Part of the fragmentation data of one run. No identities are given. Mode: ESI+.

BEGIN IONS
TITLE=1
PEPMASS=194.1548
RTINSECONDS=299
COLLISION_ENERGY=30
98.060 1
135.045 4
194.155 100
END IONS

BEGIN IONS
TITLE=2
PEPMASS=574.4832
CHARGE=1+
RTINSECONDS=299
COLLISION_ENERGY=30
176.017 1
242.287 1
305.026 1
480.112 1
574.483 100
END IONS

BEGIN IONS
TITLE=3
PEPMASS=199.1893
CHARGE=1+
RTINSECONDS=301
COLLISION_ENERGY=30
74.097 1
199.189 100
END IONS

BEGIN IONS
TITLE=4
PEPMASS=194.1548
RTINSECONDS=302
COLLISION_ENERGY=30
98.060 1
135.045 3
194.155 100
END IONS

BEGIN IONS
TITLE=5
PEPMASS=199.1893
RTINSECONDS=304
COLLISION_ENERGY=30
74.097 1
100.076 1
199.189 100
END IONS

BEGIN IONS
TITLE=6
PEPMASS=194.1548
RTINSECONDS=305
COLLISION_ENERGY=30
98.060 1
135.044 4
194.155 100
END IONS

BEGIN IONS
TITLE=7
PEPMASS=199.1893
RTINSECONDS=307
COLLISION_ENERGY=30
74.097 1
199.189 100
END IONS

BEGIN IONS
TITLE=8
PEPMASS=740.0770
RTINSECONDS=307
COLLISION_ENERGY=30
71.073 4
86.097 41
146.982 35
516.515 4
556.508 91
557.512 25
680.501 100
681.504 26
END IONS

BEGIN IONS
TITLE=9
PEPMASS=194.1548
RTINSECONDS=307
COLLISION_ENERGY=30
98.060 1
135.045 4
194.155 100
END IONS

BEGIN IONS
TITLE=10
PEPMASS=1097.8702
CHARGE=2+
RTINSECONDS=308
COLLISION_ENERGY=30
82.171 3
86.097 18
146.982 14
556.508 68
557.511 8
680.501 65
681.506 9
739.575 100
740.577 16
1456.161 11
1457.144 5
END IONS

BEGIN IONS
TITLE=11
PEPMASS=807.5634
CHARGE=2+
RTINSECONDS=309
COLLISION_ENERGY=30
82.171 3
86.097 16
146.982 16
516.513 3
556.508 74
680.501 66
739.575 100
740.578 4
END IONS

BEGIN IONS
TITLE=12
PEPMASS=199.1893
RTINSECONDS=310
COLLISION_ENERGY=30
74.096 1
199.189 100
END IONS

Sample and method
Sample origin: Homo sapiens
Mass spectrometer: Thermo Q Exactive Plus Orbitrap
Material: jejunum lumen supernatant
Method: CSH, positive mode
Time: time point 7
This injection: factor: Time point 7
Title: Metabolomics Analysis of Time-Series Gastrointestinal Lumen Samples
